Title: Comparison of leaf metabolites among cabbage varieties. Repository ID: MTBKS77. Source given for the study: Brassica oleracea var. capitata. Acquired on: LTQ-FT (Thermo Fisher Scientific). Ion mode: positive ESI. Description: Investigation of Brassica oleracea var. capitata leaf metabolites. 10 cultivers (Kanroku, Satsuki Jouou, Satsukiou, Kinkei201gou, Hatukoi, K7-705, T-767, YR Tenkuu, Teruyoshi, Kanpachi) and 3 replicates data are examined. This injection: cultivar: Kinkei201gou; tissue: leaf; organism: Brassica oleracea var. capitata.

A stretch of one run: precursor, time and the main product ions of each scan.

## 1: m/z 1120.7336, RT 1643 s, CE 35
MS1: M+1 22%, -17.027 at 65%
407.060:24 556.369:29 765.331:27 830.395:25 879.342:53 890.134:41 957.847:34 989.827:72 1007.802:37 1093.674:100

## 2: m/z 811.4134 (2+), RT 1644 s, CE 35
666.545:11 680.150:58 680.930:11 723.095:9 736.684:100 737.485:26 788.180:18 793.373:9 1164.484:14 1165.540:15

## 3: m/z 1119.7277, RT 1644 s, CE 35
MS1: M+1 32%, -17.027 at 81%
528.908:17 655.561:12 656.291:36 724.733:100 752.702:23 939.773:19 949.622:22 1033.359:6 1041.326:15 1083.472:13

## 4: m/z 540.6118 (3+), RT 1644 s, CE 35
309.396:33 354.282:78 369.158:33 443.291:39 520.397:76 522.481:51 523.405:55 525.432:100 526.731:39 1010.665:39

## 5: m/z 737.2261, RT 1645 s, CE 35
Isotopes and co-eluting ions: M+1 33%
207.181:56 277.116:27 350.948:19 369.096:100 420.781:20 421.405:23 574.958:34 583.146:53 680.227:32 719.111:20

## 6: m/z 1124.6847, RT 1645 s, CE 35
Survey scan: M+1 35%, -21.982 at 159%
994.563:7 995.628:7 1038.702:4 1065.656:81 1066.647:100 1096.767:4 1105.650:17 1106.618:25

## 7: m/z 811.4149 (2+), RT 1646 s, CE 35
665.871:8 679.902:22 680.523:31 722.715:11 736.649:100 737.524:16 788.193:17 793.683:9 1164.544:13 1165.631:12

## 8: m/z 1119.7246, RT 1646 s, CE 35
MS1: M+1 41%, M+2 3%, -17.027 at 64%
526.688:68 680.626:29 726.346:37 859.925:25 928.867:100 1017.839:26 1073.692:28 1101.484:29 1102.991:100 1104.389:52

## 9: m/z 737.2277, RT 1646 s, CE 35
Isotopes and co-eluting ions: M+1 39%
207.171:55 277.326:17 351.092:20 369.099:100 421.229:18 583.202:64 680.389:15 701.003:15 719.390:18 723.439:16

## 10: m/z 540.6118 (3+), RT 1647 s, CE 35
314.278:39 321.181:42 324.952:31 327.264:35 346.987:41 403.148:69 522.393:38 523.266:100 529.318:74 940.785:56

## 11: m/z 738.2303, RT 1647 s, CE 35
207.073:26 350.958:33 369.041:43 369.991:54 576.200:60 583.969:27 625.354:30 663.990:21 680.962:100 681.594:23

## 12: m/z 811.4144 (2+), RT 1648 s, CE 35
666.626:9 680.099:45 680.977:8 722.664:16 736.592:100 737.442:22 787.804:9 788.537:12 1164.551:15 1165.612:11

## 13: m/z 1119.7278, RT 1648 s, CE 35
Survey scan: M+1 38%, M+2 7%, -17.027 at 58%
467.555:100 795.175:100 795.788:65 850.361:42 877.597:33 921.587:65 957.211:99 1093.000:24

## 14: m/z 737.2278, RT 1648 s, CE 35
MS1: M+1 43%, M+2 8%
207.163:100 351.148:28 369.109:75 421.118:30 574.401:64 575.215:52 583.084:82 638.957:37 680.321:46 680.972:68

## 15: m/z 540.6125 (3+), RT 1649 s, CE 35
313.130:52 323.304:39 415.212:62 442.480:41 450.094:98 511.087:80 522.689:86 523.371:49 679.948:100 771.151:79

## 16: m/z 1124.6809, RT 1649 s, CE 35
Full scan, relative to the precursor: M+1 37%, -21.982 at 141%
994.576:5 995.747:6 1038.656:4 1065.621:58 1066.620:100 1096.649:4 1105.649:14 1106.633:25

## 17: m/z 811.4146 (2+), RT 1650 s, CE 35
666.175:8 679.815:20 680.444:34 722.651:13 736.656:100 737.466:25 788.527:15 793.236:9 1164.558:12 1165.597:13

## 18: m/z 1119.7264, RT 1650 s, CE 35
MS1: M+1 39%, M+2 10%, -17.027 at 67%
366.271:31 849.224:48 896.610:25 916.482:19 957.460:36 1008.628:17 1073.570:17 1094.051:44 1101.088:100 1110.003:31

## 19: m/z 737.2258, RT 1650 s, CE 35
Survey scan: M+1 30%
207.141:91 369.049:100 421.250:47 547.248:33 575.164:38 583.384:92 638.377:42 639.501:39 680.369:73 718.665:67

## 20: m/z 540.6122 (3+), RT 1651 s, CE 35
208.242:29 366.070:41 418.096:39 419.480:100 470.840:41 477.590:29 503.061:32 554.323:69 680.379:36 700.506:40

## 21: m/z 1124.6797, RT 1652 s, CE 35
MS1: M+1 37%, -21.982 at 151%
994.575:7 995.609:6 1037.585:4 1038.682:4 1065.659:100 1066.626:96 1095.649:3 1096.743:4 1105.685:22 1106.665:26

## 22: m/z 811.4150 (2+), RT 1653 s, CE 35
666.093:12 680.102:53 681.123:9 722.806:14 736.633:100 737.581:24 788.127:17 793.211:9 1164.614:14 1165.583:12

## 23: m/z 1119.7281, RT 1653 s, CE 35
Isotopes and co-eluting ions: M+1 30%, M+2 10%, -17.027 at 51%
461.433:78 655.347:60 679.601:15 763.331:51 784.784:100 895.088:30 956.823:33

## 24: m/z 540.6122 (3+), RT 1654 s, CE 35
415.266:39 471.727:32 496.109:78 523.345:100 525.815:80 558.856:63 653.575:44 654.448:32 736.512:66 790.204:33

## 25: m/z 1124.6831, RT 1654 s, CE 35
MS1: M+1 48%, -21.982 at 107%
864.484:3 994.575:6 995.635:5 1038.801:4 1065.658:70 1066.622:100 1096.606:4 1105.637:14 1106.605:26

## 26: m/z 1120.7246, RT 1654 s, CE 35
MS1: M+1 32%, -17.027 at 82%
670.510:26 765.691:20 836.715:18 863.427:20 879.699:19 989.830:16 1007.685:38 1010.731:57 1032.853:23 1093.768:100

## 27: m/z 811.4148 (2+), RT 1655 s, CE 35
666.152:12 679.812:18 680.513:29 722.630:9 736.591:100 737.385:17 788.154:17 793.237:7 1164.583:13 1165.636:11

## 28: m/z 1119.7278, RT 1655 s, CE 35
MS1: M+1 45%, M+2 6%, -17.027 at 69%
763.527:86 827.561:100 939.194:66 945.843:56 1003.902:74 1069.201:28

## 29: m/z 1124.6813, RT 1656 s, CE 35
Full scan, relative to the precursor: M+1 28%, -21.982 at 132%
994.621:7 995.729:6 1038.800:4 1065.667:86 1066.659:100 1096.630:4 1105.622:17 1106.602:25

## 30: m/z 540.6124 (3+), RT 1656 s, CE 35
302.935:16 379.051:21 403.401:21 415.138:32 430.390:31 450.249:11 481.452:17 522.445:38 736.288:100 983.673:24

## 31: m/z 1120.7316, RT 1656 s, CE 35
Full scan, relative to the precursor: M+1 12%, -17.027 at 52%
667.045:40 816.434:23 872.275:21 879.914:38 890.092:35 989.877:99 1007.587:70 1010.515:17 1039.013:88 1093.746:100

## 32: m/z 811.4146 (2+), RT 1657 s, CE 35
666.112:17 680.079:67 680.982:13 722.599:17 736.344:75 737.005:100 788.062:25 793.145:11 1164.527:25 1165.509:16

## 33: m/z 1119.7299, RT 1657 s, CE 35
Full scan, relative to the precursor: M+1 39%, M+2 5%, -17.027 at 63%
580.251:100 583.164:65 694.431:47 757.671:74 817.685:65 978.440:36 987.377:49 1019.014:31 1076.328:97 1101.018:86

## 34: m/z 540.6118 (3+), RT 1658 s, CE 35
483.026:7 484.223:4 485.473:4 491.413:15 509.816:10 525.680:6 680.286:11 682.388:5 736.317:34 736.967:100

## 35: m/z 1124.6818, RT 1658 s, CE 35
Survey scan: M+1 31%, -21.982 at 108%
994.594:5 995.696:7 1038.715:4 1065.611:72 1066.618:100 1096.611:4 1105.658:17 1106.623:24

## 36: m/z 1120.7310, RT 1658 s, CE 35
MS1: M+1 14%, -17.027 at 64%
606.567:31 755.640:26 765.808:41 784.341:39 796.420:26 810.955:66 989.961:67 1007.894:45 1010.666:100 1093.592:53

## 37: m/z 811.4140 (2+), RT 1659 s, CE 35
666.141:12 680.115:58 681.022:12 722.737:9 736.712:100 737.581:35 788.576:20 1066.469:8 1164.553:13 1165.558:14

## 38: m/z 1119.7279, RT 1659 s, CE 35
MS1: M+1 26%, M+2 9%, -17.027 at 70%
556.851:17 923.635:8 931.709:6 989.345:6 1055.812:100 1092.129:3

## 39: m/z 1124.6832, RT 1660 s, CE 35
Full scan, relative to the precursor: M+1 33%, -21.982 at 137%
863.502:3 994.584:7 995.602:7 1037.622:3 1038.567:4 1065.606:94 1066.604:100 1095.640:3 1105.644:22 1106.613:25

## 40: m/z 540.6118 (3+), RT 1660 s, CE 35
435.645:23 479.763:33 512.149:20 518.631:21 520.132:31 522.276:20 523.181:31 528.915:18 736.456:100 808.521:30

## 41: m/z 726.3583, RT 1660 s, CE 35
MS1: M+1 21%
547.403:49 587.726:57 609.495:59 625.599:30 627.615:78 645.576:100 657.162:33 679.524:29 690.185:38 708.329:60

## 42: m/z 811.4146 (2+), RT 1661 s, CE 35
680.092:76 722.689:16 736.314:76 737.023:100 787.818:14 788.578:17 793.256:14 1065.545:12 1164.546:23 1165.598:14

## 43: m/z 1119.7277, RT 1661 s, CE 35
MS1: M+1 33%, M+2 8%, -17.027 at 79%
446.990:20 517.073:94 557.788:18 646.300:100 722.606:52 779.304:39 835.411:20 1044.508:44 1047.716:59 1101.704:29

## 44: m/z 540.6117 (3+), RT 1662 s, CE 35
328.527:56 336.087:30 354.237:36 400.213:81 443.215:45 453.087:36 471.909:27 509.404:84 524.399:59 531.383:100

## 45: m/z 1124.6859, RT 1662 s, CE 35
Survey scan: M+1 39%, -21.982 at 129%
994.545:6 995.653:8 1038.712:3 1065.638:78 1066.609:100 1095.521:3 1096.685:4 1105.613:19 1106.601:27

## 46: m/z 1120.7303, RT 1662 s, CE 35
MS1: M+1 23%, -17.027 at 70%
621.449:45 657.828:79 765.354:75 879.369:73 938.670:53 964.570:82 990.027:100 1007.721:39 1093.089:57 1103.192:45

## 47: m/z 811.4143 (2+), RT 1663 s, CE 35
666.548:8 680.061:50 681.001:8 723.109:8 736.596:100 737.470:18 788.090:21 793.235:8 1164.535:16 1165.594:9

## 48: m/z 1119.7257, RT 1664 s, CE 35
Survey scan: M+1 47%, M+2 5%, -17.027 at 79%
375.118:43 590.037:43 796.672:62 910.380:45 954.333:36 1065.498:90 1066.949:100 1089.636:22 1091.578:23 1101.555:30

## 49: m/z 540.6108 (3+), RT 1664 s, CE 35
335.707:46 375.298:85 376.128:52 394.099:52 448.614:58 469.054:47 471.962:100 497.663:95 523.002:81 668.056:42

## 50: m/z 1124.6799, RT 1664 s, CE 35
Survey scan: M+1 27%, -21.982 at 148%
994.569:7 995.696:6 1037.655:4 1065.611:91 1066.620:100 1095.560:3 1096.619:4 1105.648:20 1106.634:25

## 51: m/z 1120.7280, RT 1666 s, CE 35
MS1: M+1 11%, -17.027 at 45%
878.032:29 879.498:47 912.527:30 962.235:48 989.908:37 1007.918:60 1062.473:71 1063.084:51 1077.564:27 1093.582:100

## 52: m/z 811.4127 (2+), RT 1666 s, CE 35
666.099:19 679.815:36 680.525:55 722.635:22 736.312:67 737.010:100 788.175:31 793.585:14 1164.566:21 1165.627:19

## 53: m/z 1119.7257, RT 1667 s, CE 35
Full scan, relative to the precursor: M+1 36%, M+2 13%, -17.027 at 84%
787.704:100 872.833:92 894.727:89 1086.416:53 1101.321:41

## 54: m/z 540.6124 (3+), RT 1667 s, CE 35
228.929:63 394.584:90 408.194:50 423.388:100 504.357:58 509.168:65 516.929:68 522.396:76 533.439:80 736.160:100

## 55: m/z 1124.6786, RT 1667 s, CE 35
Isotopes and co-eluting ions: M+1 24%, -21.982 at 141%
994.578:7 995.623:7 1037.740:3 1065.702:86 1066.633:100 1095.656:4 1096.778:4 1105.678:19 1106.673:26

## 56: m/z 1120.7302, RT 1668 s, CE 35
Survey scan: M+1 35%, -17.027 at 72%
654.514:16 863.624:27 889.925:36 964.787:30 989.950:39 1007.600:100 1010.248:42 1015.445:45 1049.618:24 1093.555:45

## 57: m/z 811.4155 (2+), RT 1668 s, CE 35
666.574:9 680.152:50 681.100:9 722.721:16 736.625:100 737.482:22 788.211:18 1065.538:7 1164.553:12 1165.563:16

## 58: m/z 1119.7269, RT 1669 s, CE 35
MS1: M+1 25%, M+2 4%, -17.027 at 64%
701.646:59 785.564:100 795.503:28 926.159:76 972.062:31 1060.940:77 1078.319:62 1086.187:34 1091.833:97 1101.498:39

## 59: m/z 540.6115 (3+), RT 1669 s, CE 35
167.047:63 289.251:45 297.257:44 310.068:85 384.467:42 434.155:34 454.185:50 472.006:56 736.317:100 825.875:60

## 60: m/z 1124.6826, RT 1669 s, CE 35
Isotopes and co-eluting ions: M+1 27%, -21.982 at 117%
994.593:5 995.568:7 1038.604:4 1065.616:56 1066.597:100 1096.698:4 1105.607:14 1106.632:24
